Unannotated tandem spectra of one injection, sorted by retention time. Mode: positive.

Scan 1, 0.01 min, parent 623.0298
185.951, 19 | 186.961, 16 | 191.965, 21 | 229.981, 17 | 269.002, 18 | 294.947, 17 | 331.958, 21 | 332.992, 18 | 351.947, 26 | 413.971, 33 | 415.900, 17 | 415.971, 22 | 455.991, 21 | 475.991, 20 | 477.985, 62 | 530.627, 17 | 532.432, 16 | 540.007, 92 | 541.007, 18 | 558.015, 62 | 559.022, 20 | 623.033, 100

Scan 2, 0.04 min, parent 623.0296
99.995, 13 | 125.986, 13 | 164.021, 17 | 182.949, 13 | 188.006, 14 | 230.736, 13 | 269.944, 24 | 373.962, 19 | 393.969, 18 | 395.968, 15 | 411.984, 15 | 415.970, 21 | 455.995, 16 | 469.864, 15 | 475.994, 17 | 477.991, 30 | 479.011, 16 | 502.362, 13 | 540.006, 100 | 540.997, 25 | 558.017, 21 | 623.035, 87

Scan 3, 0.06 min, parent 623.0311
230.000, 10 | 269.936, 17 | 287.951, 9 | 290.940, 9 | 331.953, 13 | 351.968, 7 | 353.955, 9 | 393.967, 17 | 396.958, 9 | 454.938, 9 | 455.984, 14 | 456.216, 11 | 457.988, 12 | 464.970, 10 | 475.988, 12 | 477.985, 30 | 478.979, 7 | 520.004, 11 | 540.007, 100 | 540.998, 11 | 558.008, 20 | 623.032, 58

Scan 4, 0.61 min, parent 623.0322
164.924, 15 | 188.014, 16 | 209.959, 17 | 291.936, 14 | 311.954, 12 | 329.966, 15 | 333.958, 20 | 351.960, 27 | 393.976, 16 | 413.974, 22 | 415.975, 32 | 455.984, 16 | 475.990, 21 | 477.991, 38 | 478.985, 17 | 540.007, 78 | 541.001, 19 | 542.029, 18 | 558.018, 14 | 623.030, 100

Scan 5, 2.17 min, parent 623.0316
99.117, 23 | 121.996, 23 | 170.975, 22 | 183.951, 23 | 269.947, 35 | 285.026, 22 | 289.939, 24 | 311.979, 24 | 331.960, 50 | 355.947, 22 | 373.977, 27 | 393.972, 35 | 415.975, 27 | 452.749, 23 | 456.101, 25 | 457.978, 47 | 477.992, 29 | 478.971, 28 | 540.005, 94 | 541.018, 28 | 558.013, 64 | 623.031, 100

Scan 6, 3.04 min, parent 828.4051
211.093, 17 | 242.147, 14 | 258.107, 16 | 258.925, 15 | 270.111, 14 | 288.166, 15 | 378.287, 14 | 430.209, 16 | 439.936, 16 | 444.878, 13 | 481.566, 17 | 488.197, 100 | 512.684, 13 | 512.864, 13 | 543.266, 14 | 553.235, 14 | 595.713, 15 | 618.292, 14 | 623.272, 17 | 703.816, 15 | 712.321, 13 | 828.403, 26

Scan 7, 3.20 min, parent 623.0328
142.953, 17 | 159.082, 24 | 160.874, 18 | 173.087, 18 | 214.995, 18 | 217.084, 18 | 219.136, 19 | 229.150, 17 | 252.107, 18 | 289.937, 19 | 312.931, 19 | 331.958, 18 | 351.967, 27 | 353.951, 20 | 393.964, 56 | 459.354, 20 | 475.987, 30 | 477.987, 54 | 540.010, 100 | 541.013, 18 | 558.020, 37 | 623.032, 96

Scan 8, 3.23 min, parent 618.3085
110.073, 59 | 116.069, 29 | 130.050, 31 | 143.114, 29 | 160.091, 29 | 165.013, 33 | 199.106, 59 | 201.091, 35 | 227.101, 59 | 227.134, 32 | 289.949, 29 | 293.784, 28 | 309.949, 32 | 310.181, 29 | 400.184, 35 | 411.976, 28 | 455.976, 33 | 475.997, 52 | 496.578, 31 | 540.003, 100 | 540.997, 43 | 558.020, 52

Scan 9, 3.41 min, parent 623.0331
102.053, 20 | 120.080, 18 | 213.090, 20 | 235.147, 19 | 253.058, 24 | 331.956, 32 | 333.943, 21 | 336.941, 20 | 353.953, 22 | 362.045, 20 | 393.978, 30 | 413.986, 37 | 416.123, 19 | 455.979, 25 | 477.006, 21 | 477.995, 66 | 538.998, 20 | 540.009, 51 | 550.299, 22 | 558.018, 47 | 559.016, 23 | 623.036, 100

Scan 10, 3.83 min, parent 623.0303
155.998, 23 | 187.100, 18 | 204.982, 19 | 235.110, 19 | 289.944, 27 | 302.115, 19 | 320.122, 34 | 350.192, 19 | 393.967, 32 | 394.976, 29 | 405.214, 50 | 415.968, 29 | 433.211, 20 | 455.983, 20 | 475.992, 91 | 477.989, 23 | 520.000, 19 | 540.004, 89 | 541.002, 26 | 558.016, 45 | 564.788, 20 | 623.031, 100

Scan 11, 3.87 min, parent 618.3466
120.084, 25 | 133.067, 26 | 159.807, 24 | 199.182, 55 | 213.161, 27 | 227.930, 25 | 245.116, 44 | 261.083, 25 | 263.106, 26 | 274.138, 26 | 317.052, 25 | 331.951, 32 | 373.957, 25 | 392.186, 40 | 393.970, 47 | 411.025, 26 | 415.965, 29 | 469.205, 28 | 475.988, 37 | 540.005, 100 | 558.017, 62 | 604.311, 24

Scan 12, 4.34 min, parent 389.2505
84.044, 13 | 145.052, 12 | 167.036, 11 | 184.971, 11 | 192.070, 11 | 202.106, 11 | 206.069, 11 | 245.139, 13 | 246.058, 9 | 247.066, 9 | 256.118, 11 | 257.010, 9 | 257.131, 10 | 275.159, 11 | 294.995, 9 | 312.850, 11 | 316.018, 17 | 334.742, 10 | 353.084, 9 | 375.142, 10 | 387.212, 10 | 389.248, 100

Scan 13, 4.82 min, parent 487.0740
133.081, 10 | 164.934, 14 | 247.163, 15 | 248.058, 10 | 261.101, 14 | 263.019, 100 | 263.123, 9 | 264.025, 19 | 264.075, 15 | 265.157, 15 | 265.165, 15 | 266.007, 9 | 266.114, 10 | 266.175, 19 | 270.088, 13 | 273.053, 11 | 284.187, 9 | 300.038, 11 | 327.044, 14 | 335.258, 12 | 369.060, 13 | 429.051, 9

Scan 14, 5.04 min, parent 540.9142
106.066, 10 | 115.035, 11 | 153.002, 22 | 154.999, 14 | 182.077, 12 | 200.959, 11 | 202.953, 23 | 210.064, 27 | 215.958, 11 | 225.091, 13 | 276.999, 11 | 352.881, 13 | 352.947, 57 | 354.944, 58 | 359.191, 11 | 379.032, 75 | 380.040, 26 | 381.029, 100 | 382.037, 21 | 446.929, 14 | 538.922, 17 | 540.914, 44

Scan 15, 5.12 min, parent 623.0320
140.028, 11 | 186.236, 12 | 189.993, 14 | 273.263, 12 | 273.953, 12 | 289.952, 15 | 300.039, 12 | 309.950, 12 | 331.952, 12 | 332.966, 12 | 393.969, 22 | 394.969, 13 | 413.972, 15 | 415.975, 17 | 454.997, 12 | 455.984, 21 | 475.992, 22 | 477.992, 34 | 493.992, 11 | 540.004, 100 | 558.026, 29 | 623.035, 73

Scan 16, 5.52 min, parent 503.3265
121.097, 7 | 162.057, 13 | 173.084, 10 | 184.096, 8 | 217.017, 8 | 218.927, 7 | 220.194, 7 | 231.960, 10 | 235.873, 8 | 239.025, 7 | 242.154, 9 | 244.170, 100 | 245.179, 20 | 260.165, 99 | 261.167, 26 | 261.211, 9 | 262.165, 8 | 295.969, 7 | 330.909, 11 | 375.034, 8 | 412.848, 7 | 413.264, 8

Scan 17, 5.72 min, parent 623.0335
86.037, 18 | 187.949, 17 | 198.022, 19 | 253.143, 20 | 322.062, 18 | 351.964, 20 | 393.971, 19 | 409.160, 19 | 410.158, 26 | 420.909, 18 | 443.889, 18 | 455.982, 33 | 477.987, 42 | 515.077, 18 | 539.893, 17 | 540.008, 70 | 541.000, 24 | 558.015, 35 | 559.021, 23 | 559.058, 17 | 590.837, 17 | 623.032, 100

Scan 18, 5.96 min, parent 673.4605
123.045, 14 | 123.116, 10 | 177.111, 10 | 274.846, 14 | 281.000, 11 | 294.940, 10 | 317.204, 11 | 321.000, 19 | 333.989, 25 | 335.976, 10 | 337.250, 11 | 341.204, 60 | 341.251, 10 | 342.213, 13 | 352.005, 12 | 357.204, 11 | 359.218, 100 | 360.213, 24 | 361.160, 11 | 387.131, 13 | 452.106, 10 | 509.067, 12

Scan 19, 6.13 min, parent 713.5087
69.930, 5 | 191.118, 5 | 272.177, 6 | 280.259, 10 | 282.281, 23 | 283.282, 13 | 296.203, 8 | 297.206, 9 | 297.289, 9 | 298.268, 5 | 298.292, 5 | 299.307, 100 | 300.310, 26 | 300.365, 4 | 300.790, 5 | 301.315, 7 | 351.279, 6 | 377.136, 5 | 437.193, 15 | 438.203, 10 | 517.019, 5 | 673.180, 5

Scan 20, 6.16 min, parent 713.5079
110.879, 8 | 117.091, 18 | 118.097, 9 | 157.117, 8 | 169.090, 11 | 175.134, 10 | 208.961, 8 | 247.201, 9 | 276.136, 9 | 280.900, 8 | 282.277, 34 | 283.280, 9 | 299.306, 100 | 299.353, 10 | 300.307, 23 | 301.311, 12 | 399.425, 7 | 437.187, 13 | 438.211, 7 | 544.903, 8 | 693.063, 7 | 694.953, 9

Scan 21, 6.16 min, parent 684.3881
104.106, 13 | 143.072, 10 | 267.121, 10 | 268.171, 19 | 268.210, 8 | 270.188, 100 | 271.112, 10 | 271.233, 10 | 272.200, 14 | 285.137, 10 | 291.011, 10 | 379.111, 8 | 385.188, 11 | 432.331, 11 | 437.196, 32 | 522.457, 9 | 592.225, 12 | 599.513, 9 | 622.042, 10 | 633.777, 9 | 647.310, 14 | 659.015, 10

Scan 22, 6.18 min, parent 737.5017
131.003, 11 | 133.060, 9 | 173.089, 9 | 184.077, 17 | 236.117, 9 | 246.133, 9 | 254.153, 10 | 323.303, 16 | 324.372, 12 | 325.238, 9 | 367.097, 14 | 422.150, 11 | 437.193, 58 | 437.253, 11 | 438.201, 18 | 439.295, 15 | 511.862, 14 | 609.067, 9 | 644.005, 19 | 663.022, 12 | 673.072, 9 | 737.501, 100

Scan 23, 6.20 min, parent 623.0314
211.094, 23 | 250.917, 25 | 267.956, 23 | 270.010, 26 | 277.138, 23 | 291.935, 22 | 331.955, 29 | 333.939, 25 | 336.297, 26 | 351.964, 36 | 413.976, 39 | 415.970, 40 | 416.964, 29 | 442.216, 26 | 456.041, 25 | 475.993, 43 | 477.990, 47 | 485.347, 23 | 540.007, 100 | 541.000, 52 | 558.029, 35 | 623.029, 93

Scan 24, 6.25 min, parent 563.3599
171.053, 12 | 185.169, 13 | 208.260, 12 | 223.103, 10 | 241.045, 12 | 272.199, 19 | 273.201, 10 | 284.010, 11 | 284.199, 22 | 290.211, 12 | 292.167, 61 | 292.203, 10 | 293.169, 23 | 294.182, 100 | 295.185, 24 | 310.188, 12 | 312.183, 10 | 366.259, 10 | 415.867, 10 | 457.039, 17 | 461.239, 10 | 543.428, 11

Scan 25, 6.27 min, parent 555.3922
139.072, 4 | 142.939, 4 | 153.855, 7 | 169.021, 4 | 172.066, 4 | 204.218, 4 | 219.019, 4 | 240.922, 6 | 242.092, 6 | 266.990, 5 | 270.184, 37 | 270.951, 5 | 271.204, 4 | 271.947, 5 | 272.199, 55 | 273.204, 7 | 274.204, 5 | 284.202, 100 | 285.204, 24 | 286.187, 9 | 288.193, 27 | 311.127, 5

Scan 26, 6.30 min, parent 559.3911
122.044, 9 | 129.055, 8 | 164.936, 9 | 168.004, 7 | 219.130, 11 | 242.154, 12 | 245.145, 9 | 250.987, 10 | 263.104, 8 | 270.187, 22 | 270.228, 10 | 272.200, 70 | 273.201, 25 | 284.198, 13 | 285.217, 8 | 286.219, 14 | 288.196, 100 | 289.196, 17 | 292.165, 13 | 294.193, 10 | 354.123, 9 | 357.084, 8

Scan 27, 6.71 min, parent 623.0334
130.039, 22 | 168.006, 25 | 172.125, 21 | 186.109, 18 | 201.122, 23 | 206.971, 17 | 274.934, 19 | 280.021, 20 | 291.937, 18 | 393.978, 21 | 431.166, 26 | 455.976, 21 | 457.994, 20 | 475.989, 31 | 493.182, 20 | 499.283, 33 | 540.012, 76 | 558.026, 38 | 558.137, 19 | 621.278, 21 | 621.434, 26 | 623.030, 100

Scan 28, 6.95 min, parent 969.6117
100.045, 5 | 153.124, 4 | 171.143, 8 | 175.096, 4 | 189.145, 10 | 237.087, 5 | 316.281, 4 | 319.229, 6 | 357.194, 5 | 381.272, 5 | 407.183, 5 | 480.298, 5 | 504.820, 4 | 546.323, 4 | 555.032, 4 | 615.663, 5 | 656.161, 4 | 672.731, 4 | 673.375, 100 | 674.379, 54 | 674.462, 5 | 675.401, 12

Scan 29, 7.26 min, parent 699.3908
184.074, 19 | 242.287, 7 | 301.870, 6 | 315.106, 30 | 316.113, 6 | 343.214, 6 | 357.175, 6 | 358.188, 6 | 407.278, 40 | 408.278, 21 | 421.182, 7 | 426.018, 8 | 489.221, 6 | 503.243, 14 | 504.261, 8 | 505.249, 9 | 553.344, 11 | 554.330, 18 | 584.433, 6 | 623.018, 6 | 697.376, 6 | 699.393, 100

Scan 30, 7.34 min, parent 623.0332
112.048, 13 | 146.002, 14 | 156.990, 12 | 231.080, 14 | 237.129, 12 | 261.179, 14 | 261.748, 13 | 269.940, 12 | 311.004, 12 | 331.949, 21 | 393.960, 13 | 413.975, 26 | 415.976, 34 | 427.192, 14 | 434.007, 16 | 475.989, 23 | 477.982, 16 | 540.002, 63 | 540.097, 12 | 558.015, 16 | 604.278, 15 | 623.032, 100

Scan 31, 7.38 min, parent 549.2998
86.094, 7 | 104.994, 12 | 145.898, 6 | 149.019, 13 | 191.082, 7 | 199.100, 5 | 200.114, 6 | 218.081, 6 | 233.113, 16 | 242.293, 5 | 265.168, 5 | 275.121, 5 | 292.233, 4 | 293.022, 6 | 327.130, 6 | 353.196, 5 | 379.170, 100 | 380.175, 19 | 381.199, 6 | 503.325, 5 | 505.352, 5 | 546.309, 4

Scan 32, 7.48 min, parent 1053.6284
184.075, 11 | 238.018, 13 | 245.052, 9 | 343.866, 10 | 379.172, 14 | 380.172, 8 | 409.491, 9 | 414.291, 8 | 436.511, 10 | 476.554, 12 | 484.987, 11 | 546.357, 18 | 547.360, 10 | 548.379, 10 | 549.303, 100 | 549.366, 15 | 550.304, 34 | 551.300, 9 | 551.343, 10 | 782.549, 10 | 831.733, 10 | 1023.474, 9

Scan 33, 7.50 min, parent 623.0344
112.113, 24 | 118.089, 25 | 171.953, 20 | 311.976, 22 | 319.232, 68 | 326.239, 27 | 329.204, 23 | 352.961, 21 | 393.965, 32 | 416.958, 32 | 455.991, 30 | 475.991, 30 | 477.991, 31 | 540.003, 100 | 543.590, 21 | 548.169, 22 | 558.016, 25 | 560.031, 22 | 563.159, 20 | 579.274, 20 | 604.605, 21 | 623.033, 87

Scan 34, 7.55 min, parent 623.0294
105.986, 37 | 111.040, 28 | 125.998, 29 | 188.012, 34 | 216.116, 28 | 226.977, 32 | 246.935, 30 | 272.997, 27 | 282.267, 28 | 291.944, 32 | 327.260, 27 | 349.965, 56 | 413.978, 50 | 415.970, 34 | 475.981, 39 | 476.992, 27 | 477.989, 41 | 540.004, 65 | 540.092, 27 | 541.009, 34 | 606.836, 28 | 623.027, 100

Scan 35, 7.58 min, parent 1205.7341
135.120, 4 | 171.138, 5 | 189.156, 5 | 199.171, 5 | 217.172, 5 | 257.112, 4 | 293.141, 5 | 342.261, 5 | 359.290, 6 | 387.313, 8 | 526.395, 5 | 527.315, 39 | 528.328, 10 | 529.326, 5 | 646.107, 4 | 696.452, 4 | 701.408, 100 | 701.536, 10 | 702.411, 25 | 702.485, 7 | 703.408, 13 | 723.391, 6

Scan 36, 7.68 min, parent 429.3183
107.092, 9 | 108.094, 7 | 137.133, 7 | 139.117, 8 | 141.067, 7 | 144.077, 9 | 154.058, 10 | 168.076, 10 | 183.108, 9 | 184.078, 13 | 187.130, 8 | 246.992, 8 | 277.158, 7 | 296.274, 9 | 310.286, 7 | 322.291, 9 | 324.314, 9 | 325.339, 9 | 355.235, 10 | 371.188, 7 | 385.294, 7 | 429.319, 100

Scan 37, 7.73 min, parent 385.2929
81.069, 12 | 111.122, 12 | 119.091, 10 | 121.099, 11 | 135.116, 9 | 137.136, 9 | 139.112, 12 | 139.150, 9 | 153.129, 8 | 163.147, 10 | 181.160, 7 | 199.165, 11 | 215.109, 8 | 224.048, 16 | 228.092, 12 | 236.750, 7 | 312.137, 8 | 324.360, 9 | 325.342, 8 | 336.169, 12 | 368.328, 9 | 385.292, 100

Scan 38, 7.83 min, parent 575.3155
98.106, 7 | 104.994, 13 | 149.019, 8 | 215.097, 14 | 229.192, 5 | 233.114, 22 | 233.206, 4 | 234.194, 6 | 239.954, 6 | 259.140, 6 | 283.264, 5 | 351.923, 4 | 356.052, 5 | 379.169, 100 | 380.175, 42 | 381.175, 5 | 381.203, 7 | 479.392, 5 | 517.286, 7 | 573.294, 6 | 573.352, 5 | 575.309, 17

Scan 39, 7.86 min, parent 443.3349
102.096, 12 | 133.065, 7 | 168.012, 7 | 174.016, 7 | 181.126, 6 | 187.045, 6 | 189.033, 9 | 192.145, 6 | 226.148, 8 | 236.136, 7 | 239.243, 6 | 253.181, 9 | 257.887, 7 | 274.230, 8 | 283.260, 15 | 300.296, 9 | 337.245, 8 | 340.325, 10 | 372.333, 7 | 415.174, 6 | 440.399, 8 | 443.334, 100

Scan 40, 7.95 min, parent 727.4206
124.079, 7 | 177.113, 7 | 219.136, 6 | 234.894, 7 | 246.067, 7 | 268.949, 8 | 293.004, 7 | 315.102, 23 | 333.129, 7 | 349.277, 7 | 371.157, 8 | 373.273, 7 | 377.265, 100 | 378.266, 8 | 385.211, 11 | 435.310, 26 | 436.310, 12 | 531.270, 10 | 581.361, 20 | 589.521, 10 | 725.492, 7 | 727.424, 31

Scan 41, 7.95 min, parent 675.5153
145.016, 11 | 234.181, 8 | 250.745, 10 | 277.214, 17 | 298.233, 9 | 301.062, 8 | 305.253, 10 | 309.264, 9 | 319.202, 9 | 320.811, 9 | 321.238, 100 | 322.246, 51 | 323.248, 11 | 324.228, 8 | 325.249, 10 | 377.108, 9 | 377.263, 74 | 378.193, 8 | 378.272, 14 | 392.317, 14 | 495.258, 8 | 576.105, 10

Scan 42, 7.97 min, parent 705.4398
99.049, 9 | 107.088, 11 | 112.082, 9 | 119.088, 11 | 129.058, 10 | 147.065, 15 | 153.055, 16 | 159.064, 16 | 161.134, 16 | 179.142, 20 | 180.142, 10 | 181.158, 15 | 183.062, 9 | 184.074, 100 | 193.090, 16 | 213.079, 16 | 217.187, 9 | 218.186, 9 | 239.091, 23 | 269.135, 9 | 377.262, 11 | 426.274, 10

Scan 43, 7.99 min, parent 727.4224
123.080, 14 | 127.957, 14 | 181.160, 13 | 184.074, 26 | 195.004, 13 | 200.170, 23 | 219.133, 17 | 281.273, 14 | 315.108, 55 | 316.103, 19 | 321.242, 14 | 333.125, 16 | 343.230, 13 | 376.244, 22 | 377.269, 41 | 385.212, 16 | 435.308, 42 | 531.274, 25 | 581.359, 27 | 582.376, 17 | 589.527, 25 | 727.425, 100

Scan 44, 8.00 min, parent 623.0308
81.069, 20 | 185.951, 21 | 203.985, 18 | 261.122, 19 | 264.266, 38 | 304.143, 19 | 323.244, 18 | 333.939, 25 | 393.978, 23 | 394.959, 18 | 455.993, 27 | 459.750, 19 | 475.992, 27 | 477.991, 25 | 482.692, 18 | 484.427, 25 | 540.011, 65 | 540.124, 18 | 558.029, 38 | 619.434, 34 | 619.520, 21 | 623.032, 100

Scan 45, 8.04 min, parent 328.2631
107.086, 9 | 128.027, 8 | 159.068, 38 | 160.070, 10 | 160.132, 11 | 170.053, 7 | 172.047, 12 | 172.076, 13 | 172.123, 11 | 174.087, 9 | 184.072, 14 | 184.204, 9 | 185.087, 17 | 186.086, 10 | 186.223, 17 | 187.224, 11 | 199.075, 8 | 257.166, 9 | 326.249, 11 | 326.304, 11 | 326.377, 25 | 328.264, 100

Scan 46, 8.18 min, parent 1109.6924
185.166, 10 | 203.101, 10 | 423.961, 10 | 511.259, 12 | 549.446, 9 | 552.516, 10 | 555.356, 16 | 556.342, 11 | 557.381, 8 | 574.306, 11 | 574.381, 11 | 575.291, 8 | 577.331, 100 | 577.448, 11 | 578.337, 30 | 581.664, 8 | 610.347, 11 | 639.480, 8 | 752.979, 8 | 755.244, 8 | 970.629, 10 | 1009.330, 10

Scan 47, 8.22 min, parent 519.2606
122.068, 9 | 198.117, 13 | 212.995, 13 | 219.178, 10 | 240.974, 18 | 283.130, 10 | 286.966, 10 | 309.125, 12 | 319.130, 9 | 322.345, 12 | 336.297, 13 | 354.172, 11 | 360.341, 11 | 363.175, 14 | 393.389, 9 | 398.377, 12 | 414.005, 10 | 474.413, 10 | 517.305, 13 | 517.340, 9 | 517.373, 10 | 519.261, 100

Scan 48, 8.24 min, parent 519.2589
97.101, 13 | 159.047, 11 | 164.029, 11 | 173.097, 9 | 181.112, 9 | 202.105, 10 | 217.114, 9 | 251.047, 10 | 253.045, 10 | 257.147, 11 | 286.175, 12 | 307.101, 18 | 311.295, 8 | 333.325, 10 | 341.361, 8 | 356.281, 10 | 364.178, 9 | 385.220, 7 | 399.254, 7 | 415.284, 12 | 461.175, 11 | 519.261, 100

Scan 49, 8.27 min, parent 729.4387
111.080, 7 | 169.048, 6 | 181.166, 7 | 184.073, 43 | 194.039, 6 | 198.871, 6 | 313.354, 7 | 315.101, 13 | 319.158, 7 | 333.107, 8 | 364.181, 6 | 406.311, 6 | 437.322, 26 | 438.327, 10 | 531.274, 12 | 532.275, 6 | 583.388, 9 | 591.528, 8 | 600.623, 6 | 671.190, 6 | 695.514, 6 | 729.441, 100

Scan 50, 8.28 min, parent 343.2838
95.082, 38 | 109.103, 32 | 121.102, 36 | 125.004, 29 | 155.956, 26 | 160.076, 27 | 164.926, 36 | 177.145, 36 | 186.092, 17 | 207.149, 30 | 252.195, 41 | 257.115, 23 | 259.130, 34 | 271.780, 35 | 293.781, 39 | 295.207, 21 | 299.168, 38 | 308.066, 27 | 314.929, 22 | 317.197, 29 | 341.218, 39 | 343.283, 100

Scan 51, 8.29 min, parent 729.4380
81.075, 5 | 147.064, 5 | 151.072, 5 | 183.202, 5 | 184.072, 52 | 185.073, 5 | 239.166, 6 | 312.183, 5 | 315.106, 21 | 315.141, 6 | 333.124, 7 | 363.135, 5 | 385.217, 6 | 437.321, 31 | 438.326, 7 | 531.276, 6 | 532.292, 7 | 559.299, 5 | 583.372, 8 | 589.515, 6 | 591.532, 7 | 729.438, 100

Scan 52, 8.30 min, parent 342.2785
100.121, 9 | 106.068, 10 | 116.052, 13 | 119.930, 7 | 133.935, 8 | 159.066, 42 | 159.092, 9 | 160.076, 14 | 172.077, 40 | 173.079, 11 | 185.082, 10 | 186.915, 13 | 187.094, 9 | 267.809, 10 | 271.164, 7 | 301.224, 7 | 323.359, 6 | 324.357, 7 | 337.125, 9 | 339.370, 9 | 340.256, 10 | 342.279, 100

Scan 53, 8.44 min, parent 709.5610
333.991, 7 | 353.267, 100 | 353.314, 6 | 354.269, 14 | 355.268, 4 | 378.337, 6 | 379.282, 56 | 380.287, 19 | 381.288, 5

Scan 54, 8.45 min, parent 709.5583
184.077, 4 | 353.266, 100 | 354.270, 15 | 355.272, 4 | 379.283, 66 | 380.288, 13 | 381.287, 5

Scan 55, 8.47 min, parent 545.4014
107.082, 11 | 133.074, 10 | 167.155, 11 | 173.134, 10 | 184.067, 8 | 186.956, 9 | 188.091, 8 | 199.162, 11 | 230.078, 8 | 249.073, 7 | 283.254, 9 | 327.119, 9 | 329.280, 10 | 379.281, 7 | 380.288, 7 | 383.345, 8 | 397.302, 9 | 401.290, 10 | 473.430, 9 | 503.307, 8 | 509.373, 10 | 545.402, 100

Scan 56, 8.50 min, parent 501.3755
82.034, 14 | 151.045, 19 | 174.022, 14 | 195.068, 12 | 221.047, 8 | 233.124, 10 | 249.033, 12 | 272.849, 10 | 293.188, 11 | 297.006, 10 | 344.992, 11 | 347.129, 9 | 369.286, 12 | 371.241, 14 | 379.281, 15 | 394.368, 9 | 457.271, 13 | 457.297, 17 | 458.400, 11 | 499.253, 12 | 499.315, 12 | 501.377, 100

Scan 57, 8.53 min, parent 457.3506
52.076, 7 | 100.111, 6 | 118.132, 8 | 133.143, 10 | 137.059, 7 | 144.091, 7 | 167.111, 6 | 168.084, 6 | 177.090, 6 | 184.083, 6 | 184.137, 5 | 197.067, 5 | 221.192, 6 | 239.028, 7 | 246.133, 6 | 276.146, 6 | 292.301, 6 | 339.344, 5 | 403.184, 6 | 419.149, 5 | 438.341, 11 | 457.349, 100

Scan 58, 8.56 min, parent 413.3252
85.101, 9 | 93.075, 12 | 95.088, 10 | 115.079, 9 | 130.977, 9 | 138.012, 8 | 143.036, 8 | 153.053, 6 | 163.151, 9 | 167.080, 7 | 167.157, 7 | 179.146, 9 | 180.150, 7 | 189.008, 8 | 209.082, 11 | 219.174, 7 | 293.938, 6 | 327.083, 6 | 327.112, 8 | 339.300, 8 | 356.259, 6 | 413.322, 100

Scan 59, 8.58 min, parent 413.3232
109.101, 7 | 121.098, 9 | 132.101, 5 | 137.131, 10 | 143.100, 6 | 149.131, 8 | 153.060, 7 | 162.133, 5 | 179.138, 7 | 184.067, 8 | 223.100, 9 | 233.039, 8 | 269.194, 5 | 312.236, 7 | 312.302, 7 | 319.197, 6 | 335.175, 7 | 397.318, 6 | 408.188, 6 | 409.213, 5 | 411.250, 5 | 413.323, 100

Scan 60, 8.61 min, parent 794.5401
80.948, 13 | 82.942, 14 | 181.120, 12 | 184.074, 31 | 185.078, 21 | 242.287, 13 | 260.174, 11 | 339.179, 14 | 351.252, 12 | 379.290, 23 | 436.301, 100 | 437.195, 24 | 437.304, 30 | 438.196, 26 | 441.290, 11 | 483.190, 12 | 535.427, 14 | 606.551, 14 | 608.554, 12 | 617.516, 21 | 635.519, 17 | 635.595, 14

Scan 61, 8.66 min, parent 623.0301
144.156, 22 | 146.023, 19 | 151.072, 22 | 151.116, 20 | 199.128, 26 | 264.268, 86 | 277.144, 19 | 349.950, 19 | 352.278, 19 | 380.280, 19 | 391.967, 23 | 393.977, 20 | 394.008, 21 | 395.968, 40 | 456.000, 31 | 477.984, 100 | 494.012, 22 | 499.177, 19 | 538.033, 19 | 540.006, 47 | 542.015, 19 | 623.033, 69

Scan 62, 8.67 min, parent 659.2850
109.103, 10 | 131.032, 13 | 140.909, 12 | 216.110, 11 | 220.058, 9 | 277.138, 8 | 301.138, 9 | 333.986, 13 | 337.012, 8 | 376.356, 19 | 395.098, 13 | 415.170, 16 | 419.267, 10 | 471.240, 9 | 472.241, 9 | 472.276, 10 | 476.046, 9 | 493.266, 8 | 503.329, 10 | 521.458, 24 | 535.422, 12 | 659.284, 100

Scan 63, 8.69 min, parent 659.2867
95.099, 11 | 135.111, 12 | 261.073, 10 | 264.269, 12 | 268.271, 18 | 289.006, 10 | 291.173, 9 | 301.135, 10 | 304.045, 12 | 320.993, 12 | 350.161, 10 | 366.305, 11 | 377.278, 10 | 392.160, 12 | 434.325, 10 | 481.692, 12 | 495.431, 9 | 581.246, 11 | 603.378, 10 | 622.284, 10 | 639.298, 11 | 659.287, 100

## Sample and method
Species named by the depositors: Homo sapiens
Mass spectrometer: maXis
Preparation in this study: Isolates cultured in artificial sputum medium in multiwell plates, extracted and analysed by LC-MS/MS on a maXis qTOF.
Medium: artificial sputum medium
Material: culture
Data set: CF Strains ASM Media
Keywords: Cystic Fibrosis, isolates, pathogen
